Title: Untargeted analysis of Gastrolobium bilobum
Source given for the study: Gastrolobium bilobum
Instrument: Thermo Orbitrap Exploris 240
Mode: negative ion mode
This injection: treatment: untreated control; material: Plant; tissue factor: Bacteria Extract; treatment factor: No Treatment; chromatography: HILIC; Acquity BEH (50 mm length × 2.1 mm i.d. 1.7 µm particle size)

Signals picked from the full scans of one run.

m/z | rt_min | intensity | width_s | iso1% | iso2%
359.026 | 0.38 | 3.2e4 | 4 | - | -
186.934 | 0.38 | 2.2e4 | 3 | - | -
201.802 | 0.38 | 2.2e4 | 2 | - | -
160.842 | 0.38 | 1.9e4 | 3 | - | -
216.881 | 0.38 | 7.6e4 | 7 | - | -
289.902 | 0.38 | 3.9e4 | 10 | - | -
317.831 | 0.38 | 3.7e4 | 9 | - | -
197.890 | 0.38 | 3.7e4 | 6 | - | -
195.855 | 0.38 | 2.1e4 | 3 | - | -
234.034 | 0.39 | 2.5e4 | 12 | - | -
108.936 | 0.39 | 1.6e4 | 3 | - | -
218.877 | 0.39 | 6.0e4 | 7 | - | -
267.024 | 0.40 | 9.5e4 | 1 | - | -
189.858 | 0.40 | 8.5e4 | 5 | - | -
201.077 | 0.40 | 6.1e4 | 2 | - | -
281.971 | 0.40 | 6.0e4 | 2 | - | -
138.056 | 0.40 | 5.0e4 | 2 | - | -
264.968 | 0.40 | 4.1e4 | 2 | - | -
165.895 | 0.40 | 3.0e4 | 4 | - | -
269.131 | 0.40 | 2.9e4 | 4 | - | -
62.985 | 0.40 | 2.3e4 | 4 | - | -
435.188 | 0.40 | 8.6e4 | 2 | - | -
327.977 | 0.40 | 7.5e4 | 2 | - | -
261.078 | 0.40 | 6.7e4 | 1 | - | -
256.086 | 0.40 | 6.5e4 | 1 | - | -
227.059 | 0.40 | 4.1e4 | 2 | - | -
265.148 | 0.40 | 3.2e4 | 11 | - | -
207.070 | 0.41 | 4.2e4 | 2 | - | -
228.905 | 0.41 | 3.9e4 | 4 | - | -
363.046 | 0.41 | 3.6e4 | 1 | - | -
387.021 | 0.41 | 3.5e4 | 9 | - | -
157.863 | 0.41 | 3.4e4 | 5 | - | -
156.866 | 0.41 | 2.7e4 | 1 | - | -
144.992 | 0.41 | 2.2e4 | 7 | - | -
134.047 | 0.41 | 1.5e4 | 2 | - | -
132.900 | 0.41 | 7.0e4 | 12 | - | -
159.919 | 0.41 | 3.8e4 | 1 | - | -
197.852 | 0.41 | 2.6e4 | 3 | - | -
145.051 | 0.41 | 4.0e4 | 3 | - | -
150.890 | 0.41 | 3.5e4 | 6 | - | -
101.941 | 0.41 | 3.1e4 | 10 | - | -
138.890 | 0.41 | 2.4e4 | 1 | - | -
255.927 | 0.41 | 1.9e4 | 3 | - | -
163.897 | 0.42 | 5.9e4 | 5 | - | -
265.972 | 0.42 | 4.3e4 | 8 | - | -
286.884 | 0.42 | 3.7e4 | 10 | - | -
179.924 | 0.42 | 2.8e4 | 5 | - | -
66.010 | 0.42 | 1.7e4 | 2 | - | -
83.931 | 0.42 | 3.0e4 | 15 | - | -
140.986 | 0.42 | 2.5e4 | 1 | - | -
244.976 | 0.43 | 2.0e4 | 1 | - | -
202.906 | 0.43 | 3.0e4 | 5 | - | -
313.837 | 0.44 | 2.7e4 | 5 | - | -
144.931 | 0.44 | 2.4e4 | 2 | - | -
206.922 | 0.44 | 2.4e4 | 4 | - | -
332.007 | 0.44 | 1.8e4 | 2 | - | -
284.841 | 0.44 | 2.1e4 | 3 | - | -
189.027 | 0.45 | 9.9e4 | 2 | - | -
126.031 | 0.45 | 3.8e4 | 3 | - | -
240.024 | 0.45 | 3.2e4 | 3 | - | -
147.963 | 0.45 | 2.0e4 | 2 | - | -
237.950 | 0.45 | 1.9e4 | 2 | - | -
334.892 | 0.45 | 1.8e4 | 2 | - | -
227.907 | 0.46 | 2.7e4 | 6 | - | -
202.085 | 0.46 | 2.3e4 | 4 | - | -
250.048 | 0.46 | 2.0e4 | 5 | - | -
129.019 | 0.46 | 1.7e4 | 5 | - | -
219.872 | 0.46 | 3.0e4 | 5 | - | -
221.035 | 0.46 | 2.7e4 | 4 | - | -
132.923 | 0.46 | 1.7e4 | 2 | - | -
160.918 | 0.46 | 5.5e4 | 10 | - | -
216.088 | 0.47 | 5.1e4 | 2 | - | -
281.971 | 0.47 | 3.6e4 | 2 | - | -
138.056 | 0.47 | 3.3e4 | 2 | - | -
455.138 | 0.47 | 2.4e4 | 2 | - | -
197.852 | 0.47 | 1.8e4 | 2 | - | -
162.839 | 0.47 | 3.3e4 | 4 | - | -
174.926 | 0.47 | 2.8e4 | 13 | - | -
316.891 | 0.47 | 2.6e4 | 3 | - | -
140.986 | 0.47 | 2.5e4 | 14 | - | -
191.858 | 0.47 | 2.5e4 | 4 | - | -
249.942 | 0.47 | 2.0e4 | 4 | - | -
332.007 | 0.47 | 1.9e4 | 3 | - | -
449.150 | 0.48 | 1.0e5 | 3 | 26 | -
171.947 | 0.48 | 7.6e4 | 5 | - | -
160.936 | 0.48 | 4.5e4 | 5 | - | -
156.018 | 0.48 | 2.9e4 | 22 | - | -
160.842 | 0.48 | 2.2e4 | 4 | - | -
102.938 | 0.48 | 4.9e4 | 6 | - | -
194.924 | 0.48 | 3.5e4 | 4 | - | -
157.931 | 0.48 | 2.9e4 | 6 | - | -
189.862 | 0.48 | 2.7e4 | 4 | - | -
192.911 | 0.48 | 2.4e4 | 6 | - | -
273.891 | 0.49 | 7.0e4 | 21 | - | -
114.934 | 0.49 | 4.8e4 | 6 | - | -
315.833 | 0.49 | 4.7e4 | 3 | - | -
447.135 | 0.49 | 3.5e4 | 3 | - | -
381.174 | 0.49 | 3.4e4 | 19 | - | -
291.857 | 0.49 | 3.3e4 | 5 | - | -
147.927 | 0.49 | 2.9e4 | 11 | - | -
97.965 | 0.49 | 2.8e4 | 10 | - | -
185.947 | 0.49 | 2.7e4 | 3 | - | -
174.002 | 0.49 | 2.0e4 | 2 | - | -
158.950 | 0.49 | 4.8e4 | 1 | - | -
184.916 | 0.49 | 3.5e4 | 24 | - | -
229.952 | 0.49 | 2.6e4 | 2 | - | -
353.164 | 0.49 | 2.1e4 | 3 | - | -
299.820 | 0.49 | 2.0e4 | 6 | - | -
155.874 | 0.50 | 4.9e4 | 8 | - | -
223.908 | 0.50 | 3.9e4 | 4 | - | -
300.920 | 0.50 | 2.4e4 | 5 | - | -
297.823 | 0.50 | 2.1e4 | 3 | - | -
218.963 | 0.50 | 2.1e4 | 5 | - | -
170.833 | 0.50 | 1.9e4 | 5 | - | -
334.101 | 0.50 | 6.7e4 | 2 | - | -
307.082 | 0.50 | 3.9e4 | 2 | - | -
271.105 | 0.50 | 3.7e4 | 2 | - | -
317.111 | 0.50 | 3.7e4 | 2 | - | -
120.031 | 0.50 | 3.5e4 | 2 | - | -
93.021 | 0.50 | 2.7e4 | 3 | - | -
277.184 | 0.50 | 2.1e4 | 2 | - | -
146.962 | 0.50 | 2.1e4 | 4 | - | -
132.924 | 0.50 | 1.9e4 | 2 | - | -
94.925 | 0.50 | 3.9e4 | 11 | - | -
133.992 | 0.50 | 3.5e4 | 6 | - | -
265.951 | 0.50 | 3.1e4 | 3 | - | -
238.893 | 0.50 | 2.2e4 | 3 | - | -
146.928 | 0.51 | 7.8e4 | 31 | - | -
242.176 | 0.51 | 3.1e4 | 9 | - | -
91.010 | 0.51 | 6.3e4 | 3 | - | -
129.019 | 0.51 | 2.0e4 | 2 | - | -
231.944 | 0.52 | 5.7e4 | 4 | - | -
144.916 | 0.52 | 4.0e4 | 5 | - | -
313.837 | 0.52 | 3.6e4 | 13 | - | -
442.937 | 0.52 | 1.6e4 | 3 | - | -
289.891 | 0.52 | 3.3e4 | 13 | - | -
286.912 | 0.52 | 3.2e4 | 12 | - | -
180.900 | 0.52 | 3.1e4 | 12 | - | -
191.858 | 0.52 | 2.4e4 | 6 | - | -
144.992 | 0.52 | 2.1e4 | 5 | - | -
250.048 | 0.52 | 2.0e4 | 1 | - | -
329.810 | 0.52 | 1.9e4 | 4 | - | -
91.018 | 0.52 | 1.8e4 | 4 | - | -
280.898 | 0.53 | 2.9e4 | 16 | - | -
145.051 | 0.53 | 2.3e4 | 3 | - | -
150.890 | 0.53 | 2.6e4 | 5 | - | -
261.099 | 0.54 | 5.6e4 | 2 | - | -
168.067 | 0.54 | 5.3e4 | 5 | - | -
148.970 | 0.54 | 2.5e4 | 2 | - | -
273.883 | 0.54 | 2.2e4 | 7 | - | -
252.045 | 0.54 | 1.3e4 | 2 | - | -
92.928 | 0.54 | 6.1e4 | 8 | - | -
262.908 | 0.54 | 2.4e4 | 13 | - | -
187.061 | 0.54 | 2.3e4 | 3 | - | -
163.986 | 0.54 | 2.1e4 | 4 | - | -
84.939 | 0.54 | 2.0e4 | 6 | - | -
234.034 | 0.54 | 1.9e4 | 3 | - | -
290.893 | 0.54 | 1.6e4 | 2 | - | -
326.111 | 0.54 | 3.0e4 | 2 | - | -
98.907 | 0.54 | 2.4e4 | 2 | - | -
396.146 | 0.54 | 2.2e4 | 4 | - | -
267.992 | 0.54 | 2.1e4 | 4 | - | -
160.842 | 0.55 | 2.1e4 | 6 | - | -
357.878 | 0.55 | 1.9e4 | 5 | - | -
115.004 | 0.55 | 1.5e4 | 4 | - | -
258.916 | 0.55 | 2.4e4 | 4 | - | -
196.947 | 0.55 | 1.7e4 | 3 | - | -
185.947 | 0.55 | 1.6e4 | 4 | - | -
306.919 | 0.55 | 1.6e4 | 3 | - | -
260.916 | 0.55 | 1.5e4 | 5 | - | -
174.934 | 0.55 | 1.4e4 | 3 | - | -
170.944 | 0.56 | 3.1e4 | 7 | - | -
294.831 | 0.56 | 2.2e4 | 6 | - | -
213.911 | 0.56 | 2.0e4 | 5 | - | -
217.854 | 0.56 | 1.7e4 | 1 | - | -
246.927 | 0.56 | 1.3e4 | 3 | - | -
131.035 | 0.57 | 4.9e4 | 2 | - | -
120.032 | 0.57 | 3.0e4 | 3 | - | -
236.830 | 0.57 | 2.0e4 | 5 | - | -
108.936 | 0.57 | 2.0e4 | 2 | - | -
348.907 | 0.57 | 6.5e4 | 23 | - | -
230.960 | 0.57 | 3.1e4 | 2 | - | -
217.119 | 0.57 | 2.4e4 | 8 | - | -
265.972 | 0.58 | 2.2e4 | 2 | - | -
265.951 | 0.58 | 2.8e4 | 6 | - | -
227.907 | 0.58 | 2.4e4 | 2 | - | -
199.805 | 0.58 | 2.3e4 | 2 | - | -
134.047 | 0.58 | 2.1e4 | 4 | - | -
226.909 | 0.58 | 1.7e4 | 2 | - | -
202.882 | 0.59 | 3.5e4 | 16 | - | -
172.958 | 0.59 | 2.8e4 | 4 | - | -
317.910 | 0.59 | 2.4e4 | 2 | - | -
193.072 | 0.59 | 2.0e4 | 3 | - | -
202.073 | 0.59 | 1.9e4 | 2 | - | -
317.830 | 0.59 | 2.3e4 | 4 | - | -
254.906 | 0.59 | 2.3e4 | 4 | - | -
144.992 | 0.59 | 2.2e4 | 4 | - | -
148.970 | 0.59 | 2.1e4 | 4 | - | -
201.077 | 0.60 | 3.1e4 | 5 | - | -
174.002 | 0.60 | 3.0e4 | 9 | - | -
